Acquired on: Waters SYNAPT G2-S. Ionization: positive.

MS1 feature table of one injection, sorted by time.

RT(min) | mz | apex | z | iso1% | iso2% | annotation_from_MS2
1.54 | 218.138 | 4.5e4 | 1 | 11 | - |
1.54 | 260.148 | 3.0e4 | 1 | 13 | - |
1.54 | 203.081 | 2.6e4 | 1 | 14 | - |
1.54 | 257.112 | 1.7e4 | 1 | 14 | - |
1.54 | 130.065 | 7.7e3 | - | - | - |
1.54 | 157.076 | 6.3e3 | - | - | - |
1.54 | 159.065 | 5.6e3 | - | - | - |
1.54 | 158.060 | 4.6e3 | - | - | - |
1.62 | 125.023 | 7.5e3 | - | - | - |
1.62 | 124.050 | 6.4e3 | - | - | - |
1.62 | 187.057 | 6.2e3 | - | - | - |
1.62 | 144.065 | 5.5e3 | - | - | - |
1.62 | 139.050 | 4.9e3 | - | - | - |
1.62 | 271.091 | 4.0e3 | - | - | - |
1.62 | 160.075 | 3.9e3 | - | - | - |
1.67 | 152.070 | 7.1e5 | - | - | - |
1.67 | 350.083 | 4.5e5 | - | - | - |
1.67 | 328.101 | 1.4e5 | - | - | - |
1.67 | 110.060 | 1.0e5 | - | - | - |
1.67 | 262.164 | 1.0e5 | - | - | - |
1.67 | 174.052 | 3.6e4 | - | - | - |
1.67 | 380.093 | 1.0e4 | - | - | - |
1.67 | 367.060 | 7.3e3 | - | - | - |
1.67 | 139.002 | 5.5e3 | - | - | - |
1.67 | 209.091 | 4.6e3 | - | - | - |
1.73 | 167.056 | 4.0e5 | 1 | 6 | - |
1.73 | 180.087 | 1.1e5 | 1 | 12 | - | C7H10N5O+
1.73 | 112.075 | 1.9e4 | - | - | - |
1.73 | 367.148 | 1.8e4 | - | - | - |
1.73 | 245.149 | 1.7e4 | - | - | - |
1.73 | 227.102 | 1.6e4 | - | - | - |
1.73 | 130.050 | 1.5e4 | - | - | - |
1.73 | 171.112 | 1.4e4 | - | - | - |
1.73 | 158.081 | 1.2e4 | - | - | - |
1.73 | 165.065 | 6.7e3 | - | - | - |
1.73 | 375.221 | 4.4e3 | - | - | - |
1.81 | 120.080 | 2.4e5 | 1 | 7 | - |
1.81 | 232.026 | 6.5e4 | - | - | - |
1.81 | 290.158 | 5.6e4 | 1 | 14 | - |
1.81 | 166.086 | 3.7e4 | - | - | - |
1.81 | 103.054 | 2.6e4 | - | - | - |
1.81 | 182.080 | 1.9e4 | - | - | - |
1.81 | 221.091 | 1.8e4 | - | - | - |
1.81 | 100.075 | 1.7e4 | - | - | - |
1.81 | 175.086 | 1.3e4 | - | - | - |
1.81 | 169.097 | 5.6e3 | - | - | - |
1.81 | 256.117 | 5.1e3 | - | - | - |
1.87 | 148.112 | 1.2e5 | - | - | - |
1.87 | 302.158 | 5.8e4 | - | - | - |
1.87 | 279.133 | 5.5e4 | - | - | - |
1.87 | 327.067 | 2.8e4 | - | - | - |
1.87 | 184.096 | 1.8e4 | - | - | - |
1.87 | 274.164 | 1.6e4 | - | - | - |
1.87 | 121.028 | 1.3e4 | - | - | - |
1.87 | 192.101 | 1.1e4 | - | - | - |
1.87 | 129.054 | 1.1e4 | - | - | - |
1.87 | 171.063 | 8.2e3 | - | - | - |
1.87 | 217.104 | 7.9e3 | - | - | - |
1.87 | 107.049 | 6.0e3 | - | - | - |
1.87 | 213.123 | 5.6e3 | - | - | - |
1.87 | 269.148 | 4.9e3 | - | - | - |
1.87 | 254.100 | 4.3e3 | - | - | - |
1.87 | 135.044 | 3.9e3 | - | - | - |
1.95 | 181.071 | 1.1e6 | - | - | - |
1.95 | 146.060 | 8.2e4 | - | - | - |
1.95 | 132.044 | 4.8e4 | - | - | - |
1.95 | 201.123 | 3.7e4 | - | - | - |
1.95 | 255.133 | 3.3e4 | - | - | - |
1.95 | 205.096 | 2.7e4 | - | - | - |
1.95 | 118.065 | 2.4e4 | - | - | - |
1.95 | 136.039 | 1.7e4 | - | - | - |
1.95 | 229.154 | 1.6e4 | - | - | - |
1.95 | 286.138 | 1.1e4 | - | - | - |
1.95 | 116.070 | 1.0e4 | - | - | - |
1.95 | 229.117 | 9.6e3 | - | - | - |
1.95 | 153.054 | 8.9e3 | - | - | - |
1.95 | 283.126 | 8.3e3 | - | - | - |
1.95 | 196.095 | 8.2e3 | - | - | - |
1.95 | 207.110 | 7.9e3 | - | - | - |
1.95 | 180.064 | 7.5e3 | - | - | - |
1.95 | 344.205 | 7.3e3 | - | - | - |
1.95 | 143.072 | 7.3e3 | - | - | - |
1.95 | 137.059 | 7.1e3 | - | - | - |
1.95 | 159.091 | 6.1e3 | - | - | - |
1.95 | 142.064 | 6.0e3 | - | - | - |
1.95 | 167.068 | 5.7e3 | - | - | - |
1.95 | 139.038 | 5.4e3 | - | - | - |
1.95 | 326.130 | 5.1e3 | - | - | - |
1.95 | 381.077 | 5.0e3 | - | - | - |
1.95 | 211.107 | 4.5e3 | - | - | - |
1.95 | 269.111 | 4.1e3 | - | - | - |
1.95 | 108.044 | 3.9e3 | - | - | - |
2.01 | 211.057 | 2.1e5 | - | - | - |
2.01 | 319.135 | 2.0e5 | - | - | - |
2.01 | 313.084 | 1.2e5 | - | - | - |
2.01 | 162.055 | 9.7e4 | - | - | - |
2.01 | 316.174 | 4.9e4 | - | - | - |
2.01 | 333.114 | 3.1e4 | - | - | - |
2.01 | 163.038 | 1.7e4 | - | - | - |
2.01 | 281.148 | 1.1e4 | - | - | - |
2.01 | 235.107 | 1.0e4 | - | - | - |
2.01 | 253.116 | 9.5e3 | - | - | - |
2.01 | 255.083 | 8.9e3 | - | - | - |
2.01 | 209.044 | 7.1e3 | - | - | - |
2.01 | 133.086 | 6.8e3 | - | - | - |
2.01 | 245.097 | 6.0e3 | - | - | - |
2.01 | 134.060 | 5.0e3 | - | - | - |
2.10 | 288.179 | 7.2e4 | - | - | - |
2.10 | 166.086 | 3.2e4 | - | - | - |
2.10 | 346.220 | 1.6e4 | - | - | - |
2.10 | 134.096 | 7.8e3 | - | - | - |
2.10 | 327.139 | 4.6e3 | - | - | - |
2.10 | 154.086 | 4.3e3 | - | - | - |
2.10 | 427.155 | 4.0e3 | - | - | - |
2.15 | 144.080 | 2.4e4 | - | - | - |
2.15 | 197.128 | 2.0e4 | - | - | - |
2.15 | 192.065 | 1.4e4 | - | - | - |
2.15 | 290.195 | 1.0e4 | - | - | - |
2.15 | 360.199 | 9.8e3 | - | - | - |
2.15 | 407.093 | 9.6e3 | - | - | - |
2.15 | 379.136 | 7.8e3 | - | - | - |
2.15 | 325.124 | 7.6e3 | - | - | - |
2.15 | 241.104 | 6.4e3 | - | - | - |
2.15 | 149.059 | 6.3e3 | - | - | - |
2.15 | 209.079 | 4.6e3 | - | - | - |
2.21 | 304.209 | 1.4e4 | - | - | - |
2.21 | 225.073 | 1.3e4 | - | - | - |
2.21 | 399.124 | 9.7e3 | - | - | - |
2.21 | 237.073 | 9.1e3 | - | - | - |
2.21 | 263.101 | 8.4e3 | - | - | - |
2.21 | 231.062 | 6.7e3 | - | - | - |
2.21 | 393.077 | 4.7e3 | - | - | - |
2.21 | 155.085 | 4.7e3 | - | - | - |
2.21 | 387.161 | 4.6e3 | - | - | - |
2.21 | 379.097 | 4.1e3 | - | - | - |
2.29 | 287.099 | 2.1e6 | - | - | - | C13H16N2O4 [M+Na]+
2.29 | 130.049 | 1.5e6 | - | - | - |
2.29 | 136.075 | 2.1e5 | - | - | - |
2.29 | 129.066 | 2.0e5 | - | - | - |
2.29 | 147.076 | 1.0e5 | - | - | - |
2.29 | 464.188 | 5.5e4 | - | - | - |
2.29 | 263.138 | 5.1e4 | - | - | - |
2.29 | 220.096 | 3.4e4 | - | - | - |
2.29 | 289.104 | 2.7e4 | 1 | 10 | - |
2.29 | 300.179 | 1.7e4 | - | - | - |
2.29 | 267.121 | 1.5e4 | - | - | - |
2.29 | 199.075 | 1.1e4 | - | - | - |
2.29 | 340.173 | 6.8e3 | - | - | - |
2.35 | 304.174 | 9.1e5 | - | - | - |
2.35 | 213.090 | 3.1e5 | - | - | - | C14H13O2+
2.35 | 118.065 | 1.2e5 | - | - | - |
2.35 | 437.139 | 9.9e4 | 1 | 20 | - |
2.35 | 183.080 | 5.8e4 | - | - | - |
2.35 | 105.033 | 5.2e4 | - | - | - |
2.35 | 283.114 | 4.4e4 | - | - | - |
2.35 | 203.106 | 3.3e4 | - | - | - |
2.35 | 152.062 | 2.8e4 | - | - | - |
2.35 | 258.169 | 1.8e4 | - | - | - |
2.35 | 389.121 | 1.8e4 | 1 | 25 | - |
2.35 | 359.111 | 1.8e4 | 1 | 20 | - |
2.35 | 181.065 | 1.7e4 | - | - | - |
2.35 | 226.107 | 1.5e4 | - | - | - |
2.35 | 157.101 | 1.5e4 | - | - | - |
2.35 | 395.093 | 1.3e4 | - | - | - |
2.35 | 153.069 | 1.3e4 | - | - | - |
2.35 | 177.054 | 1.1e4 | - | - | - |
2.35 | 337.090 | 9.5e3 | - | - | - |
2.35 | 453.113 | 9.0e3 | - | - | - |
2.35 | 425.176 | 8.7e3 | - | - | - |
2.35 | 272.091 | 8.3e3 | - | - | - |
2.35 | 123.044 | 7.8e3 | - | - | - |
2.35 | 301.115 | 7.0e3 | - | - | - |
2.35 | 165.069 | 6.9e3 | - | - | - |
2.35 | 175.111 | 6.4e3 | - | - | - |
2.35 | 225.122 | 5.9e3 | - | - | - |
2.35 | 229.103 | 5.3e3 | - | - | - |
2.35 | 401.139 | 5.0e3 | - | - | - |
2.35 | 141.069 | 4.5e3 | - | - | - |
2.35 | 145.028 | 4.0e3 | - | - | - |
2.44 | 130.065 | 6.2e4 | 1 | 9 | - |
2.44 | 285.130 | 3.2e4 | - | - | - |
2.44 | 326.195 | 1.3e4 | - | - | - |
2.44 | 375.105 | 9.9e3 | - | - | - |
2.44 | 281.098 | 8.0e3 | - | - | - |
2.44 | 132.102 | 4.3e3 | - | - | - |
2.44 | 309.130 | 4.3e3 | - | - | - |
2.44 | 342.189 | 4.1e3 | - | - | - |
2.50 | 316.210 | 1.3e4 | - | - | - |
2.50 | 346.221 | 1.0e4 | - | - | - |
2.50 | 353.082 | 8.2e3 | - | - | - |
2.50 | 269.135 | 7.8e3 | - | - | - |
2.50 | 192.101 | 7.1e3 | - | - | - |
2.50 | 294.168 | 7.1e3 | - | - | - |
2.50 | 255.133 | 6.7e3 | - | - | - |
2.50 | 165.090 | 6.1e3 | - | - | - |
2.50 | 385.109 | 5.3e3 | - | - | - |
2.50 | 163.075 | 4.0e3 | - | - | - |
2.58 | 225.109 | 4.5e5 | - | - | - |
2.58 | 302.195 | 3.2e4 | 1 | 16 | - |
2.58 | 149.096 | 2.8e4 | - | - | - |
2.58 | 239.088 | 2.4e4 | - | - | - |
2.58 | 146.060 | 1.7e4 | - | - | - |
2.58 | 247.091 | 1.5e4 | - | - | - |
2.58 | 167.106 | 1.0e4 | - | - | - |
2.58 | 107.085 | 7.4e3 | - | - | - |
2.58 | 449.198 | 6.4e3 | - | - | - |
2.58 | 121.101 | 5.7e3 | - | - | - |
2.58 | 131.085 | 5.5e3 | - | - | - |
2.58 | 249.109 | 5.2e3 | - | - | - |
2.63 | 260.185 | 6.4e4 | - | - | - |
2.63 | 451.118 | 6.2e4 | 1 | 20 | - |
2.63 | 411.126 | 2.7e4 | - | - | - |
2.63 | 130.050 | 2.6e4 | - | - | - |
2.63 | 207.101 | 1.1e4 | - | - | - |
2.63 | 369.150 | 9.3e3 | - | - | - |
2.63 | 446.163 | 8.3e3 | 1 | 26 | - |
2.63 | 393.115 | 6.8e3 | - | - | - |
2.63 | 453.132 | 6.7e3 | - | - | - |
2.63 | 211.143 | 5.6e3 | - | - | - |
2.63 | 373.145 | 5.1e3 | 1 | 15 | - |
2.63 | 189.091 | 4.9e3 | - | - | - |
2.63 | 405.114 | 4.1e3 | - | - | - |
2.69 | 297.143 | 2.1e4 | - | - | - |
2.69 | 328.210 | 1.6e4 | 1 | 23 | - |
2.69 | 387.124 | 7.7e3 | - | - | - |
2.69 | 275.088 | 5.6e3 | - | - | - |
2.77 | 374.083 | 1.0e5 | 1 | 15 | - |
2.77 | 130.065 | 8.3e4 | 1 | 9 | - |
2.77 | 182.128 | 3.2e4 | - | - | - |
2.77 | 199.021 | 1.2e4 | - | - | - |
2.77 | 285.114 | 9.1e3 | - | - | - |
2.83 | 239.124 | 7.7e3 | - | - | - |
2.83 | 307.096 | 7.3e3 | - | - | - |
2.83 | 347.202 | 4.3e3 | - | - | - |
2.91 | 221.078 | 1.7e4 | - | - | - |
2.91 | 383.129 | 1.4e4 | 1 | 21 | - |
2.91 | 163.075 | 7.9e3 | - | - | - |
2.91 | 137.059 | 7.3e3 | - | - | - |
2.91 | 398.112 | 5.3e3 | - | - | - |
2.91 | 135.080 | 4.0e3 | - | - | - |
2.91 | 266.102 | 4.0e3 | - | - | - |
2.97 | 279.130 | 1.5e5 | - | - | - |
2.97 | 257.148 | 1.1e5 | - | - | - |
2.97 | 403.155 | 1.1e5 | - | - | - |
2.97 | 344.205 | 3.0e4 | 1 | 19 | - |
2.97 | 399.124 | 1.6e4 | 1 | 17 | - |
2.97 | 227.125 | 1.3e4 | - | - | - |
2.97 | 130.050 | 1.2e4 | - | - | - |
2.97 | 208.094 | 1.1e4 | - | - | - |
2.97 | 265.104 | 7.2e3 | - | - | - |
2.97 | 147.078 | 5.9e3 | - | - | - |
2.97 | 129.067 | 5.7e3 | - | - | - |
3.05 | 459.122 | 8.7e4 | - | - | - | C19H27N2O7S2+
3.05 | 316.210 | 4.1e4 | - | - | - |
3.05 | 463.155 | 7.8e3 | - | - | - |
3.05 | 151.075 | 7.2e3 | - | - | - |
3.05 | 427.154 | 6.3e3 | 1 | 12 | - |
3.05 | 467.150 | 6.1e3 | - | - | - |
3.05 | 209.078 | 5.2e3 | - | - | - |
3.05 | 123.080 | 4.5e3 | - | - | - |
3.11 | 261.109 | 1.4e5 | - | - | - |
3.11 | 203.106 | 6.5e4 | - | - | - | C13H15O2+
3.11 | 157.101 | 3.9e4 | - | - | - |
3.11 | 213.090 | 2.8e4 | - | - | - |
3.11 | 304.153 | 1.7e4 | - | - | - |
3.11 | 175.111 | 1.2e4 | - | - | - |
3.11 | 302.140 | 8.7e3 | - | - | - |
3.11 | 291.130 | 8.5e3 | 1 | 16 | - |
3.11 | 223.094 | 6.8e3 | 1 | 15 | - |
3.11 | 285.114 | 5.8e3 | - | - | - |
3.11 | 141.069 | 4.1e3 | - | - | - |
3.17 | 271.077 | 1.7e5 | - | - | - |
3.17 | 133.101 | 5.4e3 | - | - | - |
3.25 | 120.080 | 7.7e3 | - | - | - |
3.25 | 309.129 | 4.9e3 | - | - | - |
3.30 | 272.185 | 1.7e5 | 1 | 13 | - |
3.30 | 304.211 | 9.0e4 | - | - | - |
3.30 | 330.226 | 7.7e4 | 1 | 17 | - |
3.30 | 213.111 | 1.5e4 | - | - | - |
3.30 | 267.120 | 1.3e4 | - | - | - |
3.30 | 473.196 | 6.3e3 | - | - | - |
3.38 | 165.090 | 4.8e4 | - | - | - |
3.38 | 385.145 | 4.8e4 | 1 | 17 | - |
3.38 | 284.184 | 3.0e4 | 1 | 15 | - |
3.38 | 423.159 | 1.1e4 | - | - | - |
3.38 | 209.114 | 8.2e3 | - | - | - |
3.38 | 287.145 | 7.3e3 | - | - | - |
3.38 | 261.147 | 5.2e3 | - | - | - |
3.38 | 137.096 | 5.1e3 | - | - | - |
3.38 | 401.116 | 4.4e3 | - | - | - |
3.44 | 403.134 | 4.7e4 | 1 | 19 | - |
3.44 | 245.114 | 2.1e4 | - | - | - |
3.44 | 183.080 | 1.6e4 | - | - | - |
3.44 | 221.078 | 1.5e4 | - | - | - |
3.44 | 181.085 | 1.2e4 | - | - | - |
3.44 | 135.080 | 7.3e3 | - | - | - |
3.52 | 462.230 | 1.3e4 | 1 | 21 | - |
3.52 | 225.109 | 1.1e4 | - | - | - |
3.52 | 411.196 | 1.1e4 | - | - | - |
3.52 | 369.150 | 4.4e3 | 1 | 22 | - |
3.58 | 170.059 | 3.7e5 | - | - | - |
3.58 | 267.120 | 1.5e4 | - | - | - |
3.58 | 332.241 | 1.1e4 | - | - | - |
3.58 | 626.203 | 5.8e3 | - | - | - |
3.64 | 115.054 | 1.6e4 | - | - | - |
3.64 | 393.115 | 1.1e4 | - | - | - |
3.64 | 443.126 | 1.0e4 | - | - | - |
3.64 | 219.059 | 8.8e3 | - | - | - |
3.64 | 841.283 | 6.9e3 | 1 | 32 | - |
3.64 | 316.210 | 6.7e3 | - | - | - |
3.64 | 394.032 | 6.5e3 | 1 | 21 | - |
3.64 | 379.137 | 5.5e3 | - | - | - |
3.64 | 147.079 | 4.9e3 | - | - | - |
3.64 | 397.146 | 4.4e3 | - | - | - |
3.72 | 363.142 | 1.6e6 | 1 | 18 | 3 |
3.72 | 421.144 | 1.5e6 | 1 | 18 | 3 | C19H26NaO9+
3.72 | 159.117 | 8.0e5 | 1 | 10 | 1 | C12H15+
3.72 | 381.152 | 3.2e5 | 1 | 18 | 3 |
3.72 | 819.300 | 2.0e5 | 1 | 38 | - |
3.72 | 345.132 | 9.8e4 | 1 | 18 | - |
3.72 | 437.118 | 6.0e4 | 1 | 14 | - |
3.72 | 299.127 | 5.6e4 | 1 | 18 | - |
3.72 | 344.241 | 5.5e4 | - | - | - |
3.72 | 281.116 | 5.4e4 | 1 | 17 | - |
3.72 | 327.121 | 4.9e4 | 1 | 19 | - |
3.72 | 271.132 | 4.8e4 | - | - | - |
3.72 | 117.070 | 4.4e4 | - | - | - |
3.72 | 816.290 | 3.7e4 | 1 | 47 | - |
3.72 | 253.121 | 3.2e4 | - | - | - |
3.72 | 199.111 | 3.2e4 | - | - | - |
3.72 | 617.212 | 2.7e4 | - | - | - |
3.72 | 403.134 | 2.4e4 | 1 | 19 | - |
3.72 | 317.137 | 2.4e4 | 1 | 21 | - |
3.72 | 302.195 | 2.4e4 | 1 | 16 | - |
3.72 | 283.132 | 2.3e4 | - | - | - |
3.72 | 201.126 | 2.1e4 | - | - | - |
3.72 | 265.121 | 1.9e4 | - | - | - |
3.72 | 171.116 | 1.8e4 | - | - | - |
3.72 | 483.144 | 1.8e4 | - | - | - |
3.72 | 129.069 | 1.5e4 | - | - | - |
3.72 | 342.226 | 1.3e4 | - | - | - |
3.72 | 309.111 | 1.2e4 | - | - | - |
3.72 | 835.267 | 1.2e4 | 1 | 37 | - |
3.72 | 131.085 | 1.2e4 | - | - | - |
3.72 | 400.126 | 1.2e4 | 2 | 48 | - |
3.72 | 237.126 | 1.0e4 | - | - | - |
3.72 | 255.137 | 1.0e4 | - | - | - |
3.72 | 210.053 | 9.1e3 | - | - | - |
3.72 | 263.105 | 8.5e3 | - | - | - |
3.72 | 304.156 | 8.0e3 | - | - | - |
3.72 | 450.173 | 7.9e3 | 1 | 29 | - |
3.72 | 183.116 | 7.6e3 | - | - | - |
3.72 | 377.088 | 7.6e3 | - | - | - |
3.72 | 399.162 | 7.3e3 | - | - | - |
3.72 | 328.210 | 7.1e3 | - | - | - |
3.72 | 235.111 | 6.5e3 | - | - | - |
3.72 | 213.127 | 6.3e3 | - | - | - |
3.72 | 301.141 | 5.9e3 | - | - | - |
3.72 | 391.120 | 5.5e3 | - | - | - |
3.72 | 141.070 | 5.3e3 | - | - | - |
3.72 | 187.111 | 5.2e3 | - | - | - |
3.72 | 145.064 | 5.1e3 | - | - | - |
3.72 | 229.120 | 5.0e3 | - | - | - |
3.72 | 165.069 | 4.6e3 | - | - | - |
3.72 | 211.111 | 4.2e3 | - | - | - |
3.78 | 417.113 | 2.3e4 | - | - | - |
3.78 | 259.094 | 1.7e4 | - | - | - |
3.78 | 387.160 | 6.3e3 | - | - | - |
3.78 | 383.129 | 4.9e3 | - | - | - |
3.86 | 433.108 | 2.3e4 | - | - | - |
3.86 | 233.116 | 1.0e4 | - | - | - |
3.86 | 171.079 | 8.8e3 | - | - | - |
3.86 | 189.090 | 7.2e3 | - | - | - |
3.86 | 407.165 | 5.9e3 | 1 | 25 | - |
3.86 | 251.125 | 5.7e3 | - | - | - |
3.86 | 217.086 | 5.6e3 | - | - | - |
3.86 | 131.049 | 4.3e3 | - | - | - |
3.92 | 274.200 | 1.6e4 | - | - | - |
3.92 | 425.142 | 6.5e3 | - | - | - |
4.00 | 421.145 | 1.4e6 | 1 | 18 | - |
4.00 | 159.117 | 7.1e5 | 1 | 10 | - |
4.00 | 205.122 | 4.6e5 | 1 | 11 | 1 |
4.00 | 245.114 | 3.2e5 | 1 | 12 | - |
4.00 | 163.075 | 2.3e5 | 1 | 9 | 1 |
4.00 | 117.070 | 2.3e5 | 1 | 9 | - |
4.00 | 381.152 | 1.2e5 | 1 | 19 | - |
4.00 | 416.189 | 1.2e5 | 1 | 20 | - | C19H30NO9+
4.00 | 107.049 | 4.8e4 | - | - | - |
4.00 | 147.080 | 4.8e4 | - | - | - |
4.00 | 131.085 | 4.2e4 | - | - | - |
4.00 | 317.137 | 4.2e4 | - | - | - |
4.00 | 115.054 | 4.0e4 | - | - | - |
4.00 | 129.069 | 3.7e4 | - | - | - |
4.00 | 177.091 | 3.5e4 | - | - | - |
4.00 | 299.126 | 3.4e4 | - | - | - |
4.00 | 617.715 | 3.2e4 | 2 | 40 | - |
4.00 | 177.127 | 2.7e4 | - | - | - |
4.00 | 119.085 | 2.4e4 | - | - | - |
4.00 | 128.062 | 2.2e4 | - | - | - |
4.00 | 459.195 | 2.1e4 | - | - | - |
